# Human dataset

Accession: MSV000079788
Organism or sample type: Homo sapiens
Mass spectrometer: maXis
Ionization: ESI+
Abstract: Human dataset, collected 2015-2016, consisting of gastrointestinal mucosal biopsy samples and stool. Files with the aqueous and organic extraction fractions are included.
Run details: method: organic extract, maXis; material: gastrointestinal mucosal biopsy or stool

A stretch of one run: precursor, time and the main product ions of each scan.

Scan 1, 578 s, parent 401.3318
- 109.0947:13
- 115.9616:40
- 117.9560:38
- 119.9527:15
- 123.1130:19
- 128.9578:12
- 131.9736:15
- 147.0827:13
- 149.1305:15
- 161.0941:13
- 183.1135:13
- 201.1234:17
- 211.1437:12
- 253.1879:15
- 254.2087:13
- 306.9797:13
- 332.9317:14
- 365.3165:12
- 373.9549:26
- 375.9544:25
- 383.3200:13
- 401.3309:100

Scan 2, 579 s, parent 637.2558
- 147.1045:8
- 239.0279:6
- 295.0866:8
- 336.9985:40
- 338.0006:6
- 393.0558:48
- 394.0580:6
- 469.0824:10
- 525.1393:42
- 526.1420:11
- 581.1971:100
- 582.2009:36
- 583.2044:6
- 637.2543:38

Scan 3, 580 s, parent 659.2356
- 121.0485:2
- 144.0579:2
- 156.0099:2
- 179.1170:2
- 181.9318:2
- 313.1915:2
- 315.1045:2
- 319.1957:2
- 329.0117:2
- 330.8639:2
- 338.0029:2
- 354.1683:2
- 391.1313:3
- 395.0517:2
- 405.3863:2
- 488.2657:2
- 490.3586:2
- 527.1334:2
- 582.1901:2
- 639.2633:3
- 657.3212:2
- 659.2363:100

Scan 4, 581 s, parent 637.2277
- 147.0985:9
- 239.0170:5
- 336.9823:38
- 337.9844:4
- 393.0381:38
- 394.0405:6
- 469.0591:7
- 525.1149:36
- 526.1177:10
- 581.1714:100
- 582.1739:28
- 583.1749:6
- 637.2269:28

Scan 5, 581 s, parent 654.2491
- 147.0982:5
- 336.9810:15
- 393.0365:26
- 394.0403:6
- 469.0558:6
- 525.1139:29
- 526.1197:8
- 581.1705:100
- 582.1739:29
- 583.1746:10
- 637.2253:75
- 638.2277:28
- 639.2311:8

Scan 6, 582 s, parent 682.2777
- 147.0975:9
- 336.9796:19
- 337.9843:10
- 393.0362:20
- 394.0407:15
- 395.0441:4
- 470.0605:5
- 525.1138:19
- 526.1174:26
- 527.1205:8
- 581.1685:42
- 582.1724:100
- 583.1761:39
- 584.1757:5
- 637.2241:22
- 638.2284:63
- 639.2318:24
- 640.2291:5

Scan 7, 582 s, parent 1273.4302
- 581.1636:35
- 582.1666:9
- 637.2194:100
- 638.2217:32
- 639.2230:6

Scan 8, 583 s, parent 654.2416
- 147.0962:4
- 239.0136:5
- 336.9778:18
- 393.0323:22
- 394.0371:4
- 469.0536:5
- 525.1082:29
- 526.1085:9
- 581.1631:100
- 582.1666:39
- 583.1688:7
- 637.2181:72
- 638.2206:31
- 639.2252:4

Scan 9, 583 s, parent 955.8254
- 393.0322:6
- 525.1078:9
- 581.1639:60
- 582.1662:18
- 583.1679:4
- 637.2187:100
- 638.2218:32
- 639.2233:6

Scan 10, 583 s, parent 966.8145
- 393.0329:6
- 525.1076:11
- 581.1627:67
- 582.1653:18
- 583.1683:5
- 637.2183:100
- 638.2211:38
- 639.2242:7
- 659.1969:89
- 660.1996:33
- 661.2029:8

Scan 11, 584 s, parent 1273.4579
- 581.1758:43
- 582.1777:12
- 637.2327:100
- 638.2354:33
- 639.2378:6

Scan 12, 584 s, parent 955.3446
- 393.0411:8
- 525.1194:15
- 581.1760:70
- 582.1786:24
- 583.1809:6
- 637.2322:100
- 638.2351:31
- 639.2373:10

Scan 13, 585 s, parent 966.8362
- 393.0419:5
- 525.1223:11
- 526.1235:4
- 581.1758:78
- 582.1785:21
- 583.1808:6
- 637.2308:79
- 638.2341:33
- 639.2343:8
- 659.2103:100
- 660.2125:30
- 661.2158:9

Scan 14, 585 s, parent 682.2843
- 239.0170:8
- 241.0233:5
- 296.0790:6
- 336.9821:23
- 337.9868:12
- 393.0396:22
- 394.0414:20
- 395.0488:8
- 397.0701:6
- 525.1234:12
- 526.1226:36
- 527.1246:14
- 581.1780:45
- 582.1794:100
- 583.1815:34
- 584.1916:6
- 637.2282:29
- 638.2317:48
- 639.2348:31
- 640.2330:11
- 641.2461:8
- 643.2186:8

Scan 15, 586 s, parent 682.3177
- 175.0011:9
- 181.0450:9
- 184.0611:14
- 337.0046:20
- 338.0010:9
- 339.1474:10
- 393.0621:21
- 394.0721:17
- 395.0670:12
- 469.0882:12
- 525.1465:17
- 526.1448:33
- 527.1550:16
- 581.2026:48
- 582.2074:100
- 582.2893:17
- 583.2100:32
- 637.2688:26
- 638.2614:50
- 639.2714:37
- 643.2432:9
- 644.2548:12

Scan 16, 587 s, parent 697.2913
- 124.0270:6
- 164.9244:6
- 184.0601:23
- 279.2654:7
- 284.7932:6
- 295.1261:6
- 349.2064:7
- 406.0518:6
- 407.2222:6
- 444.4280:7
- 525.1423:7
- 581.2028:19
- 582.2047:13
- 637.2626:14
- 638.2470:8
- 638.4124:10
- 655.4603:7
- 659.2444:100
- 659.3111:8
- 660.2448:28
- 661.7755:7
- 694.4390:6

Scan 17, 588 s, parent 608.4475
- 104.1040:46
- 116.9691:10
- 124.9967:8
- 126.0006:8
- 133.0834:8
- 173.0170:13
- 179.1037:9
- 181.0248:9
- 183.8249:10
- 184.0674:100
- 236.8275:8
- 244.0489:9
- 257.0611:8
- 311.1564:8
- 313.1984:9
- 330.9992:8
- 425.3853:45
- 426.3861:26
- 440.2426:8
- 443.2296:8
- 505.3416:10
- 608.4438:45

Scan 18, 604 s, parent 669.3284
- 163.0155:10
- 181.0235:10
- 184.0739:12
- 190.9779:10
- 226.0628:9
- 245.0874:18
- 247.1736:11
- 259.9538:9
- 268.0147:12
- 302.1628:11
- 313.1797:10
- 330.8669:13
- 360.0094:11
- 369.1784:57
- 476.0027:11
- 515.3463:10
- 557.2064:16
- 613.2722:25
- 614.2783:10
- 622.0273:100
- 622.1174:14
- 669.3244:14

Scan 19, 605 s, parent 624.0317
- 477.9879:6
- 540.0049:13
- 558.0150:4
- 622.0286:100

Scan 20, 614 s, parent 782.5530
- 146.9790:26
- 184.0700:100
- 577.5086:8
- 599.4908:14
- 600.4930:7
- 723.4793:10
- 782.5546:14

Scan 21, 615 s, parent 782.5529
- 124.9969:5
- 146.9790:28
- 184.0703:100
- 577.5068:10
- 599.4898:14
- 600.4924:7
- 723.4790:12
- 782.5545:15

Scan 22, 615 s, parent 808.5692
- 146.9792:96
- 164.9908:13
- 184.0706:100
- 185.0711:11
- 214.1412:10
- 388.6583:8
- 467.2507:11
- 495.1985:8
- 504.3212:8
- 603.5215:38
- 604.5246:14
- 625.5043:73
- 626.5065:19
- 627.5154:11
- 727.3846:18
- 729.3737:14
- 746.3944:13
- 747.3925:10
- 749.4973:57
- 750.4983:19
- 751.5377:10
- 808.5705:69

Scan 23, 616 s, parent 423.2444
- 131.0000:41
- 142.9946:35
- 145.0131:51
- 158.9917:88
- 167.0344:42
- 170.9913:64
- 173.0060:100
- 174.9864:63
- 176.9847:38
- 184.9824:60
- 185.0088:35
- 186.9767:40
- 187.0036:41
- 187.0243:62
- 189.0015:59
- 195.0645:43
- 198.9974:74
- 199.0210:48
- 213.0386:34
- 341.1937:65
- 343.1938:50
- 359.2054:44

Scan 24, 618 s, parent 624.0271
- 477.9845:5
- 540.0017:13
- 558.0110:4
- 622.0247:100

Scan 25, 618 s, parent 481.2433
- 109.0983:11
- 139.0073:11
- 177.9685:11
- 213.0533:13
- 220.0500:11
- 227.0548:10
- 240.0213:16
- 282.1218:12
- 293.0940:11
- 295.1883:10
- 308.1678:11
- 337.1933:12
- 339.2800:15
- 341.3195:20
- 342.3137:11
- 357.2480:12
- 392.2038:13
- 424.8322:11
- 425.1836:20
- 437.2704:16
- 479.2884:13
- 481.2440:100

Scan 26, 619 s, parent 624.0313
- 475.9916:4
- 477.9877:6
- 540.0043:13
- 558.0145:5
- 622.0285:100

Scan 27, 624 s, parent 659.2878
- 103.0993:1
- 113.1226:1
- 123.1117:2
- 184.0668:2
- 199.0172:1
- 253.9005:1
- 275.0137:1
- 302.1304:1
- 329.2546:1
- 353.1692:1
- 356.1731:1
- 374.2079:1
- 380.7343:2
- 475.3378:1
- 489.3638:1
- 502.3009:1
- 504.0800:1
- 505.3344:1
- 576.3933:1
- 639.3258:2
- 641.8312:1
- 659.2889:100

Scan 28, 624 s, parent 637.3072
- 138.0454:17
- 148.1145:10
- 165.0241:24
- 184.0649:14
- 189.1538:33
- 239.0729:10
- 241.0521:28
- 265.2525:10
- 281.7459:11
- 297.1090:41
- 353.1700:100
- 354.1734:29
- 364.2433:11
- 365.1201:10
- 391.9390:11
- 393.0659:16
- 420.8983:10
- 525.1866:14
- 581.2506:56
- 582.2057:16
- 582.2562:33
- 637.3088:62

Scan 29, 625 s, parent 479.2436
- 101.0649:7
- 123.1051:8
- 132.0163:7
- 165.1539:8
- 166.0543:9
- 173.1205:6
- 181.0127:6
- 181.9445:8
- 184.0607:8
- 199.0567:8
- 272.9705:6
- 287.1398:7
- 297.9506:6
- 326.9791:6
- 339.2662:11
- 366.9112:6
- 393.1757:6
- 398.8637:7
- 440.2618:9
- 442.0570:6
- 477.3855:13
- 479.2415:100

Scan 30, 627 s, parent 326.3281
- 102.0837:9
- 103.0702:9
- 108.0819:9
- 116.0987:9
- 130.1205:9
- 144.1319:17
- 186.2142:16
- 191.1712:9
- 201.1718:9
- 204.0764:10
- 210.8749:18
- 218.8592:10
- 221.8577:9
- 233.8906:13
- 238.8756:9
- 245.8713:16
- 251.8960:9
- 256.2528:66
- 263.8738:9
- 285.2610:14
- 286.2712:11
- 326.3268:100

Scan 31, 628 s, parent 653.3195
- 161.0324:4
- 215.1360:4
- 227.0775:4
- 255.0755:5
- 294.1247:3
- 311.1325:4
- 327.2092:3
- 329.1672:3
- 338.1877:4
- 353.1779:6
- 354.1797:5
- 367.1926:11
- 368.1973:5
- 371.1902:3
- 385.1940:5
- 386.2059:3
- 447.1608:3
- 541.1875:4
- 597.2568:10
- 598.2612:7
- 637.3235:4
- 653.3190:100

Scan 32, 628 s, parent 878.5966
- 107.0837:8
- 145.0381:7
- 146.9779:9
- 184.0670:45
- 185.0756:12
- 252.2611:23
- 264.2612:100
- 265.2638:10
- 272.2520:13
- 282.2709:12
- 283.2737:9
- 354.1167:8
- 438.3613:7
- 505.3407:8
- 506.4778:13
- 518.4821:33
- 519.4807:26
- 520.5113:9
- 536.4860:54
- 537.4918:29
- 860.5912:14
- 876.5364:9

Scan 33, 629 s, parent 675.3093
- 123.1167:4
- 138.0805:5
- 142.0040:4
- 184.0718:26
- 255.1191:5
- 264.2673:8
- 301.1312:4
- 301.2106:4
- 310.1593:4
- 313.0717:4
- 359.8783:5
- 408.2157:4
- 433.3545:6
- 479.3180:5
- 538.4970:5
- 581.2350:6
- 645.3074:4
- 650.1176:4
- 657.4414:5
- 673.3176:6
- 673.4857:5
- 675.3093:100

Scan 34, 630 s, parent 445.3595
- 118.0940:8
- 140.0166:10
- 158.0004:11
- 172.9838:9
- 173.0309:9
- 176.0430:9
- 177.1339:15
- 185.0945:13
- 187.1636:9
- 193.9712:9
- 214.0347:9
- 229.0445:9
- 257.1073:9
- 311.1368:10
- 324.1125:10
- 339.1812:10
- 342.1971:9
- 387.2391:11
- 397.7772:9
- 399.2652:8
- 431.2344:9
- 445.3602:100

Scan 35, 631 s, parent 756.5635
- 124.9985:6
- 184.0748:100
- 185.0768:6
- 756.5658:56

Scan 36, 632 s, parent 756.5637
- 125.0004:4
- 184.0740:100
- 756.5624:68

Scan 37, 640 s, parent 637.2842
- 147.1123:7
- 148.1121:2
- 173.0123:3
- 184.0651:4
- 215.1343:3
- 239.0391:6
- 269.1205:4
- 271.1949:3
- 283.1001:3
- 299.1275:2
- 313.1066:2
- 351.1640:2
- 369.1681:2
- 393.0709:4
- 449.1320:31
- 450.1388:5
- 453.4110:4
- 454.4236:3
- 525.1602:2
- 581.2247:13
- 582.2286:7
- 637.2833:100

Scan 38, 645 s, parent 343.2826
- 98.9828:7
- 109.0975:4
- 124.9982:29
- 184.0716:100
- 185.0746:9
- 186.1268:4
- 200.9743:4
- 264.2662:59
- 265.2710:10

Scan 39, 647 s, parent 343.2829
- 124.9988:30
- 166.0583:7
- 184.0718:100
- 185.0731:10
- 256.2614:5
- 264.2663:76
- 265.2700:14

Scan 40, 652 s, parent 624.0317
- 477.9878:5
- 540.0036:12
- 622.0284:100

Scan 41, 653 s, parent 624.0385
- 477.9939:5
- 540.0114:13
- 558.0220:5
- 622.0358:100

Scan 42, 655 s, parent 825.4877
- 102.0980:13
- 104.1066:11
- 106.1167:7
- 146.9840:10
- 184.0754:25
- 184.1057:7
- 186.0759:12
- 204.0861:13
- 206.0560:15
- 243.9995:8
- 280.2725:7
- 303.9881:14
- 305.9837:100
- 306.9887:18
- 362.2844:7
- 466.2840:8
- 521.2723:8
- 642.5107:7
- 649.4755:8
- 685.4951:7
- 707.5439:13
- 825.4865:34

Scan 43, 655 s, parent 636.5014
- 104.1082:14
- 107.0875:6
- 124.9992:10
- 157.1304:6
- 177.1165:6
- 184.0752:100
- 269.2465:6
- 310.2429:7
- 313.1627:6
- 339.3202:6
- 389.2605:7
- 389.7548:7
- 393.1055:7
- 397.6984:6
- 409.0119:6
- 421.2915:6
- 453.4280:6
- 456.3578:6
- 618.4855:9
- 633.6335:6
- 634.4852:9
- 636.4995:12

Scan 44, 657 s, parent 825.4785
- 104.1046:11
- 143.0828:6
- 184.0760:23
- 206.0544:19
- 290.9765:6
- 303.3111:7
- 303.9844:9
- 305.9796:100
- 306.9820:23
- 307.9705:8
- 351.0449:5
- 517.5244:5
- 540.4831:8
- 622.0611:7
- 648.4702:13
- 664.4641:6
- 666.4815:9
- 681.3922:6
- 707.5493:9
- 717.4091:6
- 747.0068:6
- 825.4814:19

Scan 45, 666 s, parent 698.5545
- 124.9996:7
- 155.8653:5
- 173.0299:5
- 177.1726:6
- 184.0728:100
- 191.0908:5
- 203.0436:5
- 264.2705:15
- 265.2701:10
- 279.2632:5
- 290.0990:5
- 293.2119:5
- 337.2834:5
- 339.2865:12
- 355.2247:5
- 379.2307:5
- 387.3249:5
- 466.8753:5
- 553.3405:5
- 566.8083:6
- 592.3464:5
- 622.0248:12

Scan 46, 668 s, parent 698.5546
- 124.9985:7
- 170.9964:4
- 184.0725:100
- 252.2674:9
- 253.2651:8
- 264.2661:24
- 265.2669:8
- 266.2769:5
- 290.9290:4
- 319.9883:6
- 339.2870:8
- 356.2036:6
- 390.2527:5
- 394.7578:4
- 477.9874:5
- 518.4916:10
- 519.4841:8
- 520.5076:5
- 540.0137:5
- 565.2997:5
- 622.0295:10
- 659.3143:5

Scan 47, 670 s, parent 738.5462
- 155.1909:3
- 161.1355:4
- 165.0217:3
- 184.0729:77
- 185.0774:6
- 228.0819:4
- 282.9792:3
- 283.2869:4
- 284.1742:3
- 311.2553:5
- 354.2106:3
- 357.7016:3
- 368.2635:3
- 399.2212:4
- 414.2135:6
- 416.2072:4
- 426.2108:5
- 431.2135:3
- 497.4817:4
- 555.5132:4
- 735.5172:8
- 738.5469:100

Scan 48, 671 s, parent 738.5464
- 140.0672:5
- 183.0303:5
- 184.0719:100
- 185.0756:19
- 186.0746:5
- 214.0307:6
- 267.7383:5
- 310.3195:5
- 337.2029:5
- 351.1936:5
- 354.1951:6
- 355.1917:9
- 394.2167:6
- 413.2602:7
- 414.2200:9
- 515.5677:5
- 555.5157:5
- 556.5003:6
- 557.5103:6
- 595.4820:7
- 735.5134:6
- 738.5458:92

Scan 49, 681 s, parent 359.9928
- 98.9756:12
- 115.9716:8
- 118.9705:9
- 125.0011:16
- 128.9633:12
- 132.9921:8
- 162.9310:8
- 166.0617:8
- 171.0110:9
- 173.0969:8
- 179.0711:13
- 181.0556:8
- 181.1251:10
- 184.0753:100
- 185.0755:10
- 197.9791:11
- 215.1542:10
- 256.2658:9
- 264.2710:27
- 266.2871:9
- 288.1009:9
- 312.8139:8

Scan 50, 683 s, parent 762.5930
- 124.9983:6
- 184.0702:100
- 185.0734:9
- 264.2625:8
- 282.2745:23
- 283.2762:9
- 300.2846:13
- 301.2852:7
- 564.5250:6
- 582.5345:27
- 583.5389:12
- 584.5443:5
- 600.5427:14
- 601.5511:5
- 760.5710:5

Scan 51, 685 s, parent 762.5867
- 184.0682:100
- 185.0713:8
- 252.2629:6
- 264.2618:13
- 265.2480:9
- 282.2708:41
- 283.2750:6
- 300.2809:18
- 301.2841:8
- 318.2887:4
- 564.5184:12
- 565.5228:6
- 582.5280:45
- 583.5313:28
- 584.5350:5
- 600.5370:22
- 601.5415:7

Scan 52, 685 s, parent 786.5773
- 184.0682:100
- 185.0723:7
- 605.5334:7
- 784.5658:13
- 786.5769:6

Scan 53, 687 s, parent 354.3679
- 102.0892:10
- 104.1049:10
- 124.9976:24
- 139.1099:5
- 166.0654:13
- 177.1785:5
- 184.0710:86
- 185.0737:17
- 191.1793:5
- 231.1324:10
- 243.1656:5
- 247.9030:5
- 250.2589:6
- 253.1887:5
- 254.1258:6
- 264.2646:13
- 265.2649:8
- 284.2909:38
- 285.2954:12
- 285.3316:9
- 301.7346:5
- 354.3678:100

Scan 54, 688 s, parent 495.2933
- 139.9716:8
- 163.9721:9
- 167.0792:9
- 184.0708:20
- 186.9430:9
- 201.0297:8
- 202.9026:10
- 217.0501:9
- 235.1306:8
- 235.8749:8
- 235.9146:8
- 241.0068:10
- 261.7362:11
- 309.0026:8
- 313.2646:8
- 317.2421:9
- 326.3344:8
- 379.7569:9
- 414.1440:9
- 443.7979:8
- 453.2697:9
- 495.2922:100

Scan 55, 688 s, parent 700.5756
- 184.0741:100
- 185.0762:6
- 252.2697:13
- 264.2699:87
- 265.2726:20
- 282.2803:15
- 520.5085:12
- 521.5138:6

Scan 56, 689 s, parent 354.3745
- 107.0705:6
- 110.1071:6
- 122.1041:6
- 125.0024:8
- 126.0042:7
- 144.1415:6
- 156.0899:6
- 158.1518:6
- 171.8591:6
- 172.1694:6
- 184.0742:100
- 185.0781:6
- 195.1140:6
- 214.1139:6
- 225.1840:7
- 264.2690:23
- 265.2743:13
- 266.2905:7
- 284.2943:28
- 285.3004:7
- 334.8954:6
- 354.3717:73

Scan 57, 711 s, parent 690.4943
- 95.0850:5
- 109.0994:4
- 135.1145:13
- 137.1285:5
- 184.0713:8
- 221.2275:7
- 237.2185:14
- 238.2260:4
- 239.2332:5
- 240.2337:6
- 280.2567:8
- 311.2528:10
- 313.2641:7
- 549.4781:100
- 550.4818:44
- 551.4819:10

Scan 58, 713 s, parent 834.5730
- 124.9977:5
- 184.0706:100
- 185.0751:11
- 222.0861:9
- 283.0150:18
- 283.9895:6
- 576.3594:4

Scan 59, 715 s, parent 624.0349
- 477.9907:6
- 540.0062:16
- 558.0168:4
- 622.0319:100

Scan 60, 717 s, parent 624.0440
- 477.9962:6
- 540.0134:15
- 558.0229:5
- 622.0386:100
